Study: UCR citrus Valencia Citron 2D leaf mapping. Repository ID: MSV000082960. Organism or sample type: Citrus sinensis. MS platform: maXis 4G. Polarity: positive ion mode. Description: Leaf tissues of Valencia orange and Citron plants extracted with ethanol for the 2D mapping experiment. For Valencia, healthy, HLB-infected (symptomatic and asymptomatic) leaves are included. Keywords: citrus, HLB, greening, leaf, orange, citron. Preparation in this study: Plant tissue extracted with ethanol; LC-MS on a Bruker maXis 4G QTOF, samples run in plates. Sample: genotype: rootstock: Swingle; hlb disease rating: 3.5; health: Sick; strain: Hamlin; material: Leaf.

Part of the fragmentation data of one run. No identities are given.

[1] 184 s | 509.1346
{"masses": [165.093,191.082,207.069,307.129,378.055,389.172,451.176,494.177,495.175,509.135],
 "heights": [10,16,29,12,9,12,15,100,31,53]}

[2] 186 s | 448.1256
{"masses": [129.071,145.065,157.066,158.067,200.071,201.080,242.083,405.134,446.145,446.195],
 "heights": [31,27,100,14,95,12,14,18,19,13]}

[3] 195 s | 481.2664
{"masses": [179.142,197.156,251.070,303.076,318.098,323.187,341.194,359.213,377.219,479.184],
 "heights": [42,32,39,47,31,100,40,68,83,40]}

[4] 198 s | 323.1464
{"masses": [175.037,177.055,207.068,219.021,235.042,281.081,297.155,299.087,302.083,323.149],
 "heights": [23,18,69,23,14,52,16,19,15,100]}

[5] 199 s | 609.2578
{"masses": [147.044,175.041,207.067,208.070,301.075,349.144,369.123],
 "heights": [4,23,100,7,15,5,17]}

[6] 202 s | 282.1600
{"masses": [111.119,158.999,187.023,240.087,264.124,264.154,272.081,272.251,273.154,282.159],
 "heights": [14,11,11,11,17,22,13,11,100,71]}

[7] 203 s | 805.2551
{"masses": [153.057,177.059,195.066,196.073,303.089,304.090,449.147,465.134,497.150,611.198],
 "heights": [19,12,100,15,48,9,9,13,36,21]}

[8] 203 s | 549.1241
{"masses": [127.042,205.124,258.055,301.067,302.082,366.267,526.996,546.334,547.344,549.129],
 "heights": [19,31,27,83,29,19,31,100,81,58]}

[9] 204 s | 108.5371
{"masses": [86.506,88.509,96.010,97.513,98.513],
 "heights": [11,10,23,4,100]}

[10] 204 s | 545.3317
{"masses": [175.039,207.068,301.078,498.496,507.498,508.010,510.995,543.217,543.317,545.333],
 "heights": [9,9,9,44,47,10,10,9,52,100]}

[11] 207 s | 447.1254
{"masses": [83.047,176.824,177.015,203.023,314.142,315.118,333.127,377.053,395.073,447.122],
 "heights": [30,17,21,21,19,21,18,25,25,100]}

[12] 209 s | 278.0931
{"masses": [133.066,177.008,189.125,203.022,221.036,226.067,228.066,235.075,269.088,278.092],
 "heights": [18,16,20,24,14,43,19,100,40,40]}

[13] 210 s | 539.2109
{"masses": [167.033,251.123,393.161,435.160,453.174,454.180,455.178,498.495,507.492,539.211],
 "heights": [5,4,5,8,63,19,4,3,4,100]}

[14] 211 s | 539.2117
{"masses": [167.035,215.105,367.102,435.160,453.173,454.179,498.489,536.205,537.221,539.211],
 "heights": [3,3,3,6,47,9,7,4,3,100]}

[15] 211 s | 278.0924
{"masses": [173.095,195.787,205.063,216.947,226.072,235.075,236.072,256.103,263.046,269.092],
 "heights": [18,19,18,20,44,100,22,18,31,41]}

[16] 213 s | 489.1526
{"masses": [85.032,162.056,177.055,241.078,242.082,243.088,251.128,480.144,487.187,489.157],
 "heights": [5,7,8,7,100,7,7,29,10,17]}

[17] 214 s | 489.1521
{"masses": [83.048,121.103,145.029,177.055,242.042,242.081,259.077,259.101,480.154,480.654],
 "heights": [18,20,20,100,17,93,17,23,24,23]}

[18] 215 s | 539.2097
{"masses": [271.137,273.064,288.089,289.093,453.176,498.503,507.506,536.144,537.145,539.215],
 "heights": [19,27,100,21,49,18,21,58,30,76]}

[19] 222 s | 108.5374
{"masses": [87.006,96.010,98.015,104.037],
 "heights": [55,100,54,61]}

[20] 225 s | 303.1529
{"masses": [132.081,158.997,177.008,191.026,256.101,263.017,263.209,265.106,272.095,303.154],
 "heights": [6,8,9,7,6,9,6,8,9,100]}

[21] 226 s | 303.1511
{"masses": [117.007,123.119,259.085,259.109,259.959,268.098,281.078,285.919,288.138,294.150],
 "heights": [50,96,49,56,49,71,58,60,100,74]}

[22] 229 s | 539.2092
{"masses": [281.080,288.092,393.149,435.160,453.174,454.180,498.496,507.492,510.004,539.209],
 "heights": [5,11,6,6,57,18,12,13,6,100]}

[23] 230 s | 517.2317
{"masses": [125.059,143.071,173.097,187.114,205.125,215.106,233.121,251.131,269.141,413.182],
 "heights": [52,91,42,48,58,37,95,100,54,60]}

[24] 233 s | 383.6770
{"masses": [202.069,313.139,326.154,362.132,368.676,369.168,369.680,374.672,375.180,383.677],
 "heights": [2,2,2,2,4,2,4,13,3,100]}

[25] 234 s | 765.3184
{"masses": [207.069,233.121,374.675,383.675,384.187,395.169,503.202,521.208,557.224,747.867],
 "heights": [13,23,10,100,19,18,11,22,21,11]}

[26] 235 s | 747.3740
{"masses": [374.672,375.171,383.679,384.179,384.678,704.379,722.388,723.390,732.375,747.369],
 "heights": [16,7,100,48,6,7,26,8,22,37]}

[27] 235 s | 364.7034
{"masses": [86.098,87.098,99.121,195.114,224.099,332.179,339.166,354.171,363.127,363.182],
 "heights": [100,31,30,32,31,43,36,60,36,43]}

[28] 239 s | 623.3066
{"masses": [157.105,165.089,173.134,245.151,270.930,351.964,355.283,365.136,441.260,459.278],
 "heights": [70,62,88,68,62,58,62,100,92,99]}

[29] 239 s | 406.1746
{"masses": [165.091,177.106,259.047,273.141,282.149,327.139,335.197,381.195,397.169,397.674],
 "heights": [100,14,14,14,21,15,17,13,17,20]}

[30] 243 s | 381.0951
{"masses": [130.068,202.172,289.131,322.097,328.118,366.067,367.099,370.391,371.091,381.098],
 "heights": [5,5,7,8,10,18,6,6,8,100]}

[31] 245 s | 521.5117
{"masses": [136.006,242.038,259.107,316.082,392.116,455.168,472.987,507.499,508.009,509.988],
 "heights": [20,19,20,27,19,20,19,100,34,18]}

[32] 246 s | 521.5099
{"masses": [237.027,256.138,481.189,498.491,507.508,508.001,510.002,516.496,519.005,519.164],
 "heights": [19,22,18,100,44,27,40,17,29,22]}

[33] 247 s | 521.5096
{"masses": [145.049,197.087,240.208,295.091,387.283,418.191,498.505,507.500,508.002,508.513],
 "heights": [17,14,13,17,13,14,24,100,19,13]}

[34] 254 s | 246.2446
{"masses": [150.013,184.211,189.062,191.023,202.217,211.057,229.086,235.032,241.051,246.245],
 "heights": [7,8,13,5,6,5,7,7,6,100]}

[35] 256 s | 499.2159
{"masses": [147.084,201.165,229.142,231.137,311.140,353.159,395.166,413.181,414.178,499.217],
 "heights": [3,2,3,4,2,4,8,42,10,100]}

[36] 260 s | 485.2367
{"masses": [339.180,340.187,381.188,382.194,399.200,400.203,485.236],
 "heights": [6,4,7,4,75,13,100]}

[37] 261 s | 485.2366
{"masses": [313.133,339.180,341.197,381.196,399.201,400.204,485.236],
 "heights": [3,3,3,8,72,11,100]}

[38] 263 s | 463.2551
{"masses": [127.040,149.135,161.135,179.142,197.148,285.116,305.173,323.187,341.198,359.212],
 "heights": [24,23,30,25,29,24,52,88,100,29]}

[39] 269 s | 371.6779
{"masses": [239.070,254.132,261.123,271.070,299.141,327.053,329.911,340.663,343.085,371.682],
 "heights": [8,8,9,8,8,9,8,16,10,100]}

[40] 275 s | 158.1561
{"masses": [97.101,102.091,106.992,117.953,125.004,133.977,134.978,142.980,152.956,158.154],
 "heights": [7,7,17,6,28,10,10,6,6,100]}

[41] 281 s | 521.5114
{"masses": [204.030,323.181,341.202,373.106,480.007,491.717,498.497,500.149,507.504,508.000],
 "heights": [17,24,19,20,18,19,100,17,61,22]}

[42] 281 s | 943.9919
{"masses": [137.063,209.091,316.158,325.170,417.173,461.952,590.345,654.587,813.886,943.989],
 "heights": [11,9,9,9,11,10,10,8,9,100]}

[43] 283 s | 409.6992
{"masses": [130.065,228.073,282.121,308.074,344.164,347.173,348.147,360.178,388.903,409.698],
 "heights": [16,4,4,4,6,5,4,5,4,100]}

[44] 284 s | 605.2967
{"masses": [213.163,214.168,227.181,228.189,343.230,419.205,423.258,447.237,448.237,605.298],
 "heights": [19,12,12,16,18,22,11,100,24,14]}

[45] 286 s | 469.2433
{"masses": [134.108,161.130,197.135,203.147,263.170,287.113,339.182,347.187,365.200,400.183],
 "heights": [16,22,19,30,17,22,17,26,100,19]}

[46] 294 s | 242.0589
{"masses": [95.085,162.050,176.982,190.021,203.002,219.972,221.035,222.023,228.047,240.274],
 "heights": [91,51,61,100,73,53,66,81,47,57]}

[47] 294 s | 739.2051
{"masses": [335.060,365.070,365.103,366.104,367.061,380.097,395.112,396.125,397.122,737.215],
 "heights": [14,10,63,11,7,8,100,10,13,8]}

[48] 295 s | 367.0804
{"masses": [127.036,197.137,276.146,278.876,323.029,338.372,363.226,364.884,365.105,367.082],
 "heights": [10,10,10,10,12,10,10,10,48,100]}

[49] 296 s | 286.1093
{"masses": [197.091,225.084,228.951,229.086,242.089,253.080,258.925,270.081,271.085,286.111],
 "heights": [7,17,5,9,8,14,6,12,18,100]}

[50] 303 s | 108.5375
{"masses": [87.006,96.011,100.058,104.036],
 "heights": [69,100,33,93]}

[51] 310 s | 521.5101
{"masses": [287.977,354.874,400.966,423.932,442.483,466.535,479.810,498.498,507.501,510.004],
 "heights": [16,19,22,20,27,16,17,53,100,32]}

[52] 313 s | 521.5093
{"masses": [195.951,277.940,416.152,434.956,474.824,489.069,497.115,498.495,499.011,507.501],
 "heights": [13,14,15,13,18,19,21,44,13,100]}

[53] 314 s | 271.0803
{"masses": [204.037,204.986,224.037,233.040,242.043,248.068,251.042,252.065,257.071,260.074],
 "heights": [26,17,18,100,45,19,46,30,18,62]}

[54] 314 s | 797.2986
{"masses": [395.078,395.169,396.173,425.123,426.125],
 "heights": [11,100,18,31,7]}

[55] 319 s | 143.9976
{"masses": [84.959,121.016,122.020,123.024,144.000],
 "heights": [12,14,100,10,13]}

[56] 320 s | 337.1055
{"masses": [98.983,220.976,231.099,265.011,292.866,294.881,299.884,312.929,317.898,337.108],
 "heights": [7,7,6,6,8,6,6,21,7,100]}

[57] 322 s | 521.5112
{"masses": [297.903,318.385,377.866,395.991,397.660,446.347,448.297,498.494,507.498,509.489],
 "heights": [16,14,14,14,15,20,15,66,100,16]}

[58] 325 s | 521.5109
{"masses": [351.393,373.402,381.949,408.890,451.492,498.493,498.997,507.498,508.001,510.232],
 "heights": [13,15,13,14,19,64,35,100,17,14]}

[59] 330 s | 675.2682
{"masses": [472.176,556.197,573.233,574.244,575.231,601.233,633.257,634.262,635.268,675.267],
 "heights": [11,8,26,14,9,10,89,31,26,100]}

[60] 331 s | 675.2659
{"masses": [472.180,473.170,573.232,574.237,601.235,602.228,633.259,634.262,635.257,675.266],
 "heights": [6,6,16,5,5,4,34,14,14,100]}
